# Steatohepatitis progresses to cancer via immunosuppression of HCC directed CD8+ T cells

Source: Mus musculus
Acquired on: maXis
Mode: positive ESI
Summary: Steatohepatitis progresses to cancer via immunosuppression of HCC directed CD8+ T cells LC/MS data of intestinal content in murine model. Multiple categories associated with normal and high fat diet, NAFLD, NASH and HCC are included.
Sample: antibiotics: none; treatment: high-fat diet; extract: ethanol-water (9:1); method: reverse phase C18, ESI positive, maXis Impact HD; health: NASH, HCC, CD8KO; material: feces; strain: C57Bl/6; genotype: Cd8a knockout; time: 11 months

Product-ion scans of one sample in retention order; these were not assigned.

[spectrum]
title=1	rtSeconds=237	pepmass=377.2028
MZ|RA [%]
277.221|100
296.233|73
295.229|69
375.261|61
99.081|57
161.136|44
189.115|44
278.221|38
375.183|33
227.128|33
263.172|33
179.147|32
375.228|32
147.085|28
186.100|28
107.089|26
357.241|24
285.190|23

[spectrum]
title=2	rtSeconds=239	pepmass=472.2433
MZ|RA [%]
472.247|100
180.103|69
451.169|64
303.173|40
347.166|32
433.161|29
470.271|29
351.190|27
369.194|20
469.245|19
277.220|18
345.146|17
349.173|16
469.296|16
190.115|15
415.316|14
452.166|14
348.164|13

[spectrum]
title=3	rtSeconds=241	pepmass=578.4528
MZ|RA [%]
578.452|100
448.342|23
430.335|6
449.346|5
560.448|4
575.342|4
173.133|3
431.341|2
188.168|2
420.254|2
345.149|2
543.420|2
576.281|2
230.161|2
412.326|2
457.228|2
149.068|2
180.104|2

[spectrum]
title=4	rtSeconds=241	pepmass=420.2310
MZ|RA [%]
295.147|100
420.231|66
418.274|27
418.194|23
235.125|21
296.152|21
387.252|19
369.242|19
404.284|19
180.103|18
351.236|14
269.194|13
294.136|13
320.232|13
268.180|12
126.090|11
385.229|10
405.264|10

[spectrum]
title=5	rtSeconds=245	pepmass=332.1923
MZ|RA [%]
332.192|100
267.175|88
315.165|71
219.141|51
285.187|47
191.144|38
255.157|36
173.133|36
313.184|31
95.086|24
211.111|23
131.088|21
237.148|20
201.133|20
315.196|20
159.121|18
316.163|18
209.159|17

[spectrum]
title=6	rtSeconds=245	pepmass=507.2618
MZ|RA [%]
507.261|100
180.105|82
382.178|79
303.173|57
144.083|45
171.091|34
166.086|30
505.326|24
504.327|20
308.154|18
383.176|17
249.133|15
203.081|14
217.099|11
165.089|11
220.102|10
454.320|10
387.198|10

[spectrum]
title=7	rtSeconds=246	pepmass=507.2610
MZ|RA [%]
303.174|100
180.104|95
507.261|75
382.178|49
181.102|44
144.085|40
171.093|31
124.079|22
505.298|22
504.335|20
304.177|19
130.088|18
249.140|18
291.174|16
131.087|14
463.267|14
166.089|14
182.115|13

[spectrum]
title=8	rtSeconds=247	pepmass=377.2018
MZ|RA [%]
277.218|100
295.229|88
99.080|36
278.223|30
179.145|24
151.113|23
375.212|23
161.132|19
361.243|16
339.233|16
211.150|14
189.116|14
252.133|14
159.118|13
270.200|13
375.160|13
245.142|13
343.227|13

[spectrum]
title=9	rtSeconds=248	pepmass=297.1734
MZ|RA [%]
124.077|100
297.172|51
285.161|42
126.091|39
277.217|32
212.127|27
83.085|26
164.073|26
125.081|22
283.139|19
110.059|17
136.079|15
163.115|15
149.015|14
269.139|14
195.120|13
165.077|13
211.129|13

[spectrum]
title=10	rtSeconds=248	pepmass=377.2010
MZ|RA [%]
277.218|100
99.082|53
295.231|49
209.122|48
245.140|42
375.245|37
278.217|25
297.222|24
377.197|22
161.135|22
358.169|22
259.205|21
163.115|19
375.199|19
361.240|18
375.304|17
147.122|17
270.256|17

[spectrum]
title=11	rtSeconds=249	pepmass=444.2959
MZ|RA [%]
444.298|100
253.108|10
442.295|8
442.239|6
133.104|5
99.082|4
426.295|4
371.259|4
367.218|4
219.182|4
327.225|4
209.140|4
247.111|4
137.099|4
223.173|3
185.108|3
215.944|3
412.300|3

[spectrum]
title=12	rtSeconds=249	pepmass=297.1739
MZ|RA [%]
124.076|100
126.093|99
125.086|72
285.163|63
271.153|59
211.125|53
164.076|50
197.107|39
288.166|37
286.148|31
269.143|29
253.110|25
152.061|24
254.178|23
153.062|21
236.164|21
193.148|21
267.170|21

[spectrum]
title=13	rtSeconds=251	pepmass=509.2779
MZ|RA [%]
180.104|100
144.082|61
509.279|50
305.191|26
303.172|21
217.099|20
293.188|20
507.269|14
213.129|13
506.259|10
507.325|10
181.108|10
304.177|8
309.170|8
306.191|8
168.104|8
343.162|8
171.093|7

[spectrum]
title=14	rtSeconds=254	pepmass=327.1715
MZ|RA [%]
327.171|100
202.090|9
311.299|8
325.179|8
127.010|6
209.102|6
98.095|6
86.097|6
135.030|6
215.148|6
271.201|6
297.144|6
142.080|5
181.124|5
300.193|5
115.075|5
275.199|5
277.132|5

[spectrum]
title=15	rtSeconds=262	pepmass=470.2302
MZ|RA [%]
345.147|100
470.232|51
346.150|22
468.303|9
429.262|9
467.249|7
213.106|6
285.127|6
347.153|5
180.105|5
166.055|5
467.293|4
199.121|4
452.220|4
468.254|4
425.242|4
148.119|4
301.153|3

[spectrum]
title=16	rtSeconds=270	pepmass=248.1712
MZ|RA [%]
231.142|100
248.173|56
182.054|44
203.143|41
153.129|28
185.082|15
155.086|15
169.098|14
207.076|13
183.060|13
97.066|12
133.104|12
93.060|12
171.143|12
162.065|11
181.089|11
191.089|10
135.080|9

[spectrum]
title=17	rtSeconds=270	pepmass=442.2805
MZ|RA [%]
442.281|100
371.264|47
353.245|38
389.272|26
221.156|21
245.159|14
155.089|13
185.133|12
405.281|12
159.121|12
440.294|12
199.152|11
255.178|11
372.260|11
406.224|11
370.249|10
335.234|10
387.269|9

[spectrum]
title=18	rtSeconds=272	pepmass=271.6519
MZ|RA [%]
260.144|100
249.131|40
240.133|33
214.119|31
210.111|24
258.143|22
269.147|20
250.123|18
147.120|17
217.128|17
223.123|16
222.120|16
201.157|15
157.101|15
191.114|12
255.173|12
109.106|12
259.126|12

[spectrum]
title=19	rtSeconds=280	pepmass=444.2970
MZ|RA [%]
444.297|100
389.268|26
353.243|23
371.257|19
85.027|18
237.189|18
441.323|18
390.269|17
121.101|15
372.265|15
123.080|15
389.236|14
113.095|14
442.294|14
272.211|13
411.276|12
211.153|12
380.212|12

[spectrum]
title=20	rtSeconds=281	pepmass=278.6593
MZ|RA [%]
265.152|100
267.150|73
217.122|69
226.124|49
256.148|32
205.115|30
244.137|28
221.131|27
277.144|26
196.093|24
177.169|24
212.116|23
81.067|22
247.134|22
188.117|21
193.115|20
199.114|16
203.123|16

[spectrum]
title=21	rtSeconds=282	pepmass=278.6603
MZ|RA [%]
265.151|100
256.146|74
217.126|72
208.114|67
247.141|58
226.122|53
203.122|46
212.126|43
253.143|40
276.151|38
267.151|38
98.975|33
263.166|28
131.049|27
197.099|27
259.107|26
235.127|25
240.123|24

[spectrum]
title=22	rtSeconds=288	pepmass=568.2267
MZ|RA [%]
545.210|100
527.201|55
411.224|38
429.231|26
393.211|24
546.216|22
447.244|22
412.225|15
528.201|8
430.239|8
465.257|8
394.216|7
509.194|6
547.204|6
355.258|5
413.228|5
565.347|5
566.371|4

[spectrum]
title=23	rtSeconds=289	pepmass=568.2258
MZ|RA [%]
545.209|100
527.201|71
411.223|67
429.232|46
447.244|43
393.214|34
546.212|31
412.227|19
528.207|19
430.229|15
547.216|11
509.198|11
355.270|10
431.233|9
448.246|9
565.352|9
545.152|6
469.295|6

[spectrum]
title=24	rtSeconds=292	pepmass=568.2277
MZ|RA [%]
545.209|100
527.201|86
411.225|77
429.233|58
447.243|38
546.216|27
393.208|19
565.367|16
547.218|16
528.204|14
430.237|14
412.228|12
465.259|10
509.195|10
355.264|9
448.243|9
394.219|8
491.185|7

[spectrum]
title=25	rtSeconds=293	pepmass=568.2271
MZ|RA [%]
545.209|100
527.200|48
411.222|37
429.234|34
447.244|29
546.207|19
528.201|16
393.213|14
509.189|13
412.219|12
491.174|11
465.247|10
547.212|8
565.365|8
566.304|7
373.269|7
430.244|7
466.252|7

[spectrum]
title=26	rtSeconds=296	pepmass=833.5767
MZ|RA [%]
389.271|100
371.259|68
353.249|62
373.276|45
407.282|36
390.276|30
355.267|28
372.262|21
374.281|18
354.253|16
425.292|14
833.568|14
391.281|11
405.263|11
335.245|10
387.258|10
408.281|8
815.571|8

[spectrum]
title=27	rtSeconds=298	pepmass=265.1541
MZ|RA [%]
263.154|100
224.130|80
215.120|69
233.135|62
196.094|51
95.085|49
225.130|46
206.118|43
242.137|43
254.149|34
147.119|30
85.064|30
214.117|27
218.127|25
170.081|22
265.154|21
81.068|21
117.066|21

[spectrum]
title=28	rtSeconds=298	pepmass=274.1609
MZ|RA [%]
257.157|100
169.110|69
229.127|65
250.132|52
241.137|39
215.889|24
161.134|24
95.088|22
258.162|22
119.085|22
223.117|22
121.070|21
145.028|20
252.152|19
137.137|18
191.104|16
199.110|15
93.070|15

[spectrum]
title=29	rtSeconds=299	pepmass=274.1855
MZ|RA [%]
250.137|100
257.161|97
274.189|51
258.167|26
249.130|25
158.109|22
211.117|21
149.130|21
229.126|21
181.100|18
175.114|17
169.109|16
259.144|16
255.083|15
232.126|14
164.087|13
213.168|13
255.108|13

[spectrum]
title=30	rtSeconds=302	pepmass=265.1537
MZ|RA [%]
263.149|100
233.131|98
241.129|81
224.129|67
232.126|64
223.121|61
177.089|56
205.110|56
81.069|55
173.078|51
206.114|47
200.061|46
252.141|44
198.115|43
255.141|43
88.038|42
227.137|41
244.130|41
